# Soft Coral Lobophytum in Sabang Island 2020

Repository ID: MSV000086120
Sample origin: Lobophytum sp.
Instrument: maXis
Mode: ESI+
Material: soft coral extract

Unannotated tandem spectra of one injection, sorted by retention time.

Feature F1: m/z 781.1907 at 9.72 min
mz,intensity
132.0722,3
184.0515,34
185.0576,2
223.0479,4
262.2366,3
281.0383,3
283.0353,3
284.0341,2
299.0476,4
300.0534,3
355.0580,8
356.0598,6
357.0564,9
359.0164,3
360.0241,4
361.0157,2
369.3442,2
371.0913,3
373.0796,2
431.0793,3
447.1015,2
447.2820,2
500.4773,4
518.4894,2
519.4941,4
599.4929,2
717.6006,2
719.5660,2
723.5252,4
777.5521,2
778.5566,5
778.6377,2
778.6682,2
779.5217,4
779.6595,2
781.1901,100

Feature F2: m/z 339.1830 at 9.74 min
mz,intensity
83.0532,22
105.0402,25
135.0894,17
137.0314,18
148.1023,17
177.0694,18
235.1090,18
296.3167,19
337.1552,19
337.1850,23
339.1827,100

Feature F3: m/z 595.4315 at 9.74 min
mz,intensity
277.1676,3
337.1638,8
338.1682,7
339.1828,100
340.1864,20
341.1985,9
592.6681,4
593.4099,7
593.4647,3
595.4331,45

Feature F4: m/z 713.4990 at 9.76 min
mz,intensity
95.0559,1
184.0530,2
203.0906,1
213.1110,1
297.1726,1
325.2641,2
329.1991,1
355.1759,2
369.1953,18
370.1991,4
371.2056,1
387.2082,4
388.2140,2
429.2188,10
429.2817,1
430.2209,3
454.2923,1
456.2713,1
609.3731,1
653.4727,6
654.4774,2
710.5377,4
710.6097,1
711.3561,1
711.5398,30
713.4993,100

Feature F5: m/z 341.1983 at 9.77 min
mz,intensity
83.0541,5
119.0597,9
197.0571,6
256.2459,5
339.1817,28
341.1972,100

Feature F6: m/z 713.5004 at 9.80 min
mz,intensity
369.1952,13
370.1989,5
429.2157,7
653.4781,4
711.5394,100
713.4973,84

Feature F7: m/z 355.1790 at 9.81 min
mz,intensity
91.0215,8
119.0551,7
121.0696,8
123.0507,7
275.1841,6
353.2009,5
355.1771,100

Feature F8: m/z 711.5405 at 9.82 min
mz,intensity
101.0385,1
143.0556,1
159.0942,1
221.0621,1
226.9324,1
235.0784,1
303.2149,1
314.1912,1
315.1817,1
316.1512,1
329.2038,1
369.1965,6
387.2064,1
395.2455,1
429.2176,4
429.2784,2
495.2635,1
497.2769,1
539.3193,1
551.3324,1
574.4694,1
585.5259,1
607.3884,1
608.3940,1
644.5267,2
645.5255,1
646.5260,1
653.4164,1
653.4769,1
663.4501,1
708.1819,1
708.5209,6
708.6028,1
709.4394,1
709.5208,4
711.5399,100

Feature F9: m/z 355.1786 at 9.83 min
mz,intensity
90.9460,7
157.0837,6
184.8731,8
223.0754,11
243.1144,6
295.1568,9
315.1878,6
339.1430,6
353.1482,11
355.1780,100

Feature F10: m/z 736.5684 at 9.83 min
mz,intensity
107.0579,5
119.0567,6
121.0731,7
147.0893,7
149.1019,5
161.1095,5
173.1132,6
182.0350,15
184.0529,23
189.1460,8
195.0925,5
203.1619,9
287.2291,6
295.1288,5
307.2885,15
310.2975,5
341.1881,8
347.2521,7
361.2634,100
362.2671,27
363.2684,6
376.2939,10
377.2935,7
409.2651,7
432.3253,9
433.3200,6
565.4205,6
597.4440,5
599.4735,10
613.5566,5
621.3613,13
623.3734,5
733.4055,5
733.4904,75
733.6173,7
734.4958,63

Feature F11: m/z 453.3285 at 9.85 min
mz,intensity
187.0160,100
188.0184,17
205.0260,4
453.3303,13

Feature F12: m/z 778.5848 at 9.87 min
mz,intensity
149.1066,1
184.0523,13
185.0560,1
186.0568,1
203.1586,1
221.1729,1
348.2804,1
355.0593,1
451.2849,1
496.3154,1
707.5196,1
708.5219,1
775.5378,1
775.6376,1
776.5564,1
776.6607,2
778.5840,100

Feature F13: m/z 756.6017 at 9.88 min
mz,intensity
97.0695,3
133.0747,3
147.9887,3
161.1101,4
184.0520,10
259.2261,21
276.2552,100
277.2574,27
278.2656,3
282.2647,3
294.2677,11
300.2764,17
301.2794,5
338.2929,4
366.3277,8
378.3293,5
396.3395,18
397.3424,4
546.5226,4
558.5230,32
559.5274,13
560.5350,8
561.5408,4
576.5342,21
577.5352,8
738.5916,8
739.5903,8
753.5518,4
754.5523,4
754.6238,7

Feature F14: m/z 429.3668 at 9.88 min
mz,intensity
90.9428,6
119.0604,9
121.0744,6
123.0523,8
139.0460,7
149.0711,13
151.0522,6
151.0879,7
158.0837,5
158.9466,8
163.0901,13
164.0911,9
165.0678,100
166.0704,14
173.0749,6
177.0703,8
184.0548,8
184.8639,6
191.0850,29
203.0854,7
205.1041,28
219.1198,5
229.1044,5
237.0932,6
247.1517,7
304.2357,5
317.2286,6
367.1784,14
385.1934,5
400.0454,5
401.3437,6
427.2265,8
427.2980,26
429.3656,14

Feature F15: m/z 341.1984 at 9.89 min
mz,intensity
123.0127,5
133.0736,9
135.0899,7
255.2001,5
267.1926,5
283.1000,8
321.3073,5
339.1816,12
341.1985,100

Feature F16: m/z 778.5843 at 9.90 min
mz,intensity
95.0498,1
109.0331,1
146.9550,1
184.0518,22
185.0544,3
191.9818,1
208.8729,1
299.0486,1
306.1493,1
307.2910,1
349.2588,1
355.0616,1
359.2882,1
381.1979,1
383.3605,1
414.2888,1
451.2755,1
478.3179,1
613.4857,1
707.5214,3
708.5253,2
733.5132,1
774.6387,1
775.5129,2
775.6479,2
776.5313,2
776.6619,2
778.5836,100

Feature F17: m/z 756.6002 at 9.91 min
mz,intensity
97.0679,6
104.0762,7
129.9765,11
133.0776,4
146.9555,4
147.0960,4
147.9889,6
184.0525,41
247.2235,8
259.2253,14
260.2307,5
276.2550,100
277.2578,23
279.0724,12
294.2655,11
295.2681,7
297.0831,12
300.2808,18
301.2813,7
353.1499,12
383.3696,7
396.3372,17
410.2192,4
558.5230,33
559.5229,16
560.5381,7
576.5352,21
577.5419,4
651.5267,5
687.4931,6
689.5587,7
738.5934,11
739.5951,8
753.5504,20
754.5502,12
754.6244,19

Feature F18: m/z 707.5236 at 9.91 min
mz,intensity
165.0681,4
215.1194,3
217.0818,4
226.9329,3
235.0772,3
279.0722,13
284.1788,4
290.1252,3
307.1408,5
308.1389,5
349.2029,4
359.2169,4
369.1853,7
373.1913,3
375.2096,6
435.2583,4
449.2634,15
451.2779,16
452.2785,14
495.2534,8
531.3193,3
551.3254,7
571.4573,3
607.3926,6
608.3909,5
633.4451,9
634.4431,5
644.5172,3
663.4533,10
664.4658,4
704.4333,5
704.4992,7
704.5826,8
705.3549,3
705.5112,100
707.5242,78

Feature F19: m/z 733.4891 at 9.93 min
mz,intensity
135.0905,2
182.0355,5
184.0509,5
203.1562,2
207.0818,3
215.0515,2
221.0637,2
233.0625,3
235.0817,2
239.0729,2
251.0749,2
261.0578,5
279.0713,18
280.0761,4
297.0844,10
298.0877,2
305.1621,2
321.2996,2
353.1491,4
361.2644,13
376.2910,3
383.3608,5
432.3181,2
561.3398,8
562.3427,3
617.4028,2
618.4019,2
621.3596,5
622.3663,2
673.4669,18
674.4662,6
675.4700,2
730.5246,21
730.6058,2
731.5303,13
733.4879,100

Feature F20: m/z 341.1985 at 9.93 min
mz,intensity
107.0561,9
197.0576,8
211.0390,9
223.0780,6
285.2058,8
339.1836,32
339.3367,10
341.1984,100

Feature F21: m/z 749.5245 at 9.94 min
mz,intensity
184.0521,83
185.0554,7
493.2716,8
497.3047,16
498.3091,5
688.5142,3
746.6069,5
747.5555,3
747.6122,4
749.5221,100

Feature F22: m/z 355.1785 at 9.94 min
mz,intensity
123.0564,8
181.0635,7
184.8720,13
223.0719,10
312.3533,9
353.1381,7
355.1789,100

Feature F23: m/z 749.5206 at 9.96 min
mz,intensity
104.0770,1
184.0521,30
185.0550,3
313.2634,2
493.2715,5
494.2752,2
497.3055,14
498.3092,3
746.6133,2
747.6097,2
749.5208,100

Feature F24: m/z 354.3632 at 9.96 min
mz,intensity
80.9152,4
123.0552,4
157.0757,3
175.0899,3
177.0618,2
190.0857,3
278.1760,3
354.3630,100

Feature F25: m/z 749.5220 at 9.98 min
mz,intensity
184.0525,58
185.0554,5
313.2619,2
493.2764,9
494.2799,2
497.3071,16
498.3091,7
746.6060,4
747.6136,3
749.5213,100

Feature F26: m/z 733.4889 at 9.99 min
mz,intensity
119.0565,4
135.0874,5
147.0884,4
161.1081,6
182.0343,6
184.0526,9
189.1445,4
203.1596,4
205.0648,4
233.0633,9
239.0740,10
251.0770,5
257.2086,4
279.0735,27
280.0763,5
289.1317,5
297.0837,20
321.3041,6
325.2601,6
339.2795,6
353.1511,6
361.2631,21
362.2664,6
376.2920,7
383.3597,10
384.3621,5
480.3053,5
561.3430,4
621.3676,5
673.4699,15
674.4667,7
730.5256,25
730.6022,4
731.5323,18
731.6252,4
733.4896,100

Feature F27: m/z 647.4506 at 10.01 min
mz,intensity
108.0181,2
149.0358,1
165.0318,1
193.0318,1
211.0403,2
213.0600,1
229.0539,2
262.2348,1
264.2552,2
280.2509,2
334.2974,1
352.3120,3
353.3128,2
405.1793,1
416.3114,2
423.1915,3
424.1931,1
461.2497,1
475.2975,1
479.2593,1
501.4854,2
502.4968,4
503.5012,2
504.4985,1
519.4882,2
520.5054,4
521.5107,1
535.3224,18
536.3261,7
537.3381,2
581.4472,1
587.4228,1
588.4297,1
591.3832,2
645.4703,1
647.4496,100

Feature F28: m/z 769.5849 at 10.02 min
mz,intensity
85.0682,2
86.0622,3
146.9561,5
184.0518,43
185.0517,2
321.3044,2
425.2199,1
563.5421,3
583.5074,2
625.5155,2
707.5054,4
708.5030,3
709.5186,8
710.5195,5
766.5822,4
767.5903,5
767.6690,2
769.5824,100

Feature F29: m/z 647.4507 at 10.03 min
mz,intensity
167.0490,1
213.0553,3
262.2344,1
264.2530,2
280.2523,1
352.3161,2
353.3157,1
405.1781,1
417.3139,1
423.1913,3
424.1992,1
425.2042,1
501.4834,2
502.4958,3
503.4953,1
519.4949,1
520.5037,3
521.5097,1
535.3215,19
536.3264,7
537.3353,2
538.3435,1
589.4491,1
591.3757,1
644.4570,2
645.4662,1
645.5068,1
647.4500,100

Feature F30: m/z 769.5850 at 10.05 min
mz,intensity
86.0632,3
146.9562,6
184.0519,54
185.0547,3
251.0745,5
269.0869,2
308.1399,4
381.2180,2
512.3605,2
561.5215,2
563.5349,2
585.4933,2
612.4974,3
707.4983,8
708.5007,3
709.5103,11
710.5134,5
711.5203,2
766.5585,4
767.5007,2
767.5667,6
769.5858,100
